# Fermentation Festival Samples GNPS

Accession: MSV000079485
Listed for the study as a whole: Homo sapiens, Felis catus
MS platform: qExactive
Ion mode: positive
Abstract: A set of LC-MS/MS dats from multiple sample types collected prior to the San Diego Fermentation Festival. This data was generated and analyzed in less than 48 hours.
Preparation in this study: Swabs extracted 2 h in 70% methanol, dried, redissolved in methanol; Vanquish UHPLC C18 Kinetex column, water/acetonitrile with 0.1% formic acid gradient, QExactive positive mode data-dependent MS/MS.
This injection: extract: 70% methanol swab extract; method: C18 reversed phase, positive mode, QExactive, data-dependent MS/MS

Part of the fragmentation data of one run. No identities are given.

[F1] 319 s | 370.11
105.034 100
106.037 3
130.979 2
163.075 54
164.079 3
182.974 2
235.005 8
253.015 12
278.220 4
317.010 3
357.042 6

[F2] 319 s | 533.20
105.034 98
163.075 59
179.001 3
197.012 8
215.022 3
341.069 4
359.080 2
362.127 9
381.100 5
399.111 5
503.137 100
504.140 8

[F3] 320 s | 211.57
105.034 100
106.037 2
160.990 3
179.001 19
197.012 77

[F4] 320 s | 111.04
111.044 55
111.081 100
111.092 29

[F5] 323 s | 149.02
105.034 100
121.029 5
149.023 32

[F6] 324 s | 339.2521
105.070 9
107.086 19
109.101 13
119.086 8
121.101 37
123.080 5
123.117 6
125.096 6
131.085 14
133.101 18
135.117 21
137.132 6
139.111 16
145.101 5
147.117 8
149.096 9
149.132 11
161.133 6
165.127 8
167.106 7
167.143 5
173.132 7
177.127 6
237.148 6
261.221 5
303.232 11
321.242 25
339.250 100

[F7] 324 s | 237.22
105.070 4
107.086 31
109.101 51
111.081 14
111.117 18
121.101 81
123.117 36
125.096 6
127.112 5
135.117 93
137.133 22
139.112 13
149.132 55
151.148 6
153.127 4
163.148 37
173.101 5
175.064 5
177.164 13
182.106 14
187.098 4
193.074 5
209.093 6
215.129 7
219.090 40
219.139 5
219.211 100
237.221 90

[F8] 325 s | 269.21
105.070 4
107.086 40
109.101 37
111.044 7
111.081 8
117.070 4
119.085 7
121.101 100
123.117 29
131.085 7
133.101 14
135.080 9
135.117 71
137.132 9
145.101 8
147.116 4
149.096 4
149.132 27
151.111 3
155.142 3
159.116 10
163.148 8
173.132 4
205.195 55
215.179 30
223.205 13
233.189 18
251.201 12

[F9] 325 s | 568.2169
105.034 13
149.060 100
193.086 13

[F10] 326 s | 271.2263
105.070 5
107.086 26
109.101 49
111.117 15
113.096 100
119.086 17
121.101 15
123.117 30
125.096 5
127.112 21
133.101 33
135.117 20
137.096 4
137.132 15
147.116 20
149.132 4
151.111 9
151.148 11
153.127 9
161.132 17
165.128 11
193.194 4
207.210 10
217.195 34
225.221 11
235.205 15
253.217 5
271.228 4

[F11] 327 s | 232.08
105.034 100
106.037 2
160.990 2
163.075 3
179.001 17
197.012 58
215.022 20

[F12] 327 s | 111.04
100.337 100

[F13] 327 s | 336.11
105.034 3
137.060 6
160.990 3
163.005 12
164.996 13
165.021 17
179.001 23
197.012 100
210.990 5
215.022 34
231.916 3
237.006 5
237.045 4
255.017 19
262.996 3
293.031 36
295.047 12
295.085 19
313.095 4

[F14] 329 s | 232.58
105.034 100
106.037 14
160.990 2
163.075 4
179.001 14
197.012 65
198.015 9
215.022 22
216.026 3

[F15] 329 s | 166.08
105.034 34
106.037 80
107.040 43
108.041 81
124.087 25
125.071 2
142.967 11
142.977 3
148.112 6
166.083 100

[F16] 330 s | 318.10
160.991 3
179.001 25
197.012 100
215.022 36
237.043 3
295.085 7

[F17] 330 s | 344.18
105.034 100
106.037 54
163.075 94
164.078 95

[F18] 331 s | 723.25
105.034 100
133.086 9
163.075 93
227.127 11
276.980 10
285.761 10
365.135 17
381.105 17
619.644 10

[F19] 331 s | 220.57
105.034 100
163.075 22
179.001 11
197.012 26
215.022 8

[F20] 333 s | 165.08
105.034 76
106.037 78
107.040 92
109.101 2
141.978 7
147.116 4
165.081 100

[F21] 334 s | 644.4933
111.117 7
113.133 2
117.091 12
131.070 5
133.086 100
177.112 22
221.138 2
447.348 2

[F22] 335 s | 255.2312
101.060 7
107.086 58
109.101 46
111.081 34
111.117 25
113.096 4
115.075 9
121.101 77
123.117 32
125.096 32
125.132 7
129.091 8
135.117 100
137.132 19
139.111 38
147.116 6
149.132 75
151.148 3
153.127 34
159.116 8
163.148 53
167.143 18
177.164 22
181.158 12
195.138 6
195.175 6
219.210 69
237.221 21

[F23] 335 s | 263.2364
105.070 15
107.086 19
109.101 60
119.086 22
121.101 26
123.117 32
133.101 33
135.117 25
137.096 4
137.132 13
147.117 27
149.132 25
151.148 9
161.132 28
163.148 20
165.164 18
175.148 22
177.164 5
179.179 10
189.163 13
199.064 9
203.180 7
205.195 5
217.075 5
217.195 5
219.210 5
245.226 100
263.236 95

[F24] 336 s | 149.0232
105.034 13
111.044 1
121.028 15
121.039 2
149.023 100

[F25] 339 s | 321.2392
105.899 2
131.850 3
257.141 35
275.152 65
303.228 11
321.239 100

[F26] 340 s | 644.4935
111.117 10
113.133 2
117.091 11
131.070 4
133.086 100
177.112 20

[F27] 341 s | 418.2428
123.008 10
141.018 42
159.029 47
169.013 69
187.023 100
197.008 3
197.080 4
215.018 34
225.075 8
243.086 7
271.081 6

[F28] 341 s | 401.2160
113.023 3
123.008 25
141.018 89
159.029 72
169.013 96
187.023 100
197.008 3
197.081 4
215.018 14
225.076 4
243.086 2

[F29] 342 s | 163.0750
105.034 100
139.982 10
163.075 38

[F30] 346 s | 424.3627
111.117 4
113.132 3
133.086 100
151.096 8
169.195 3
177.112 14
195.122 8
239.148 24
407.336 3
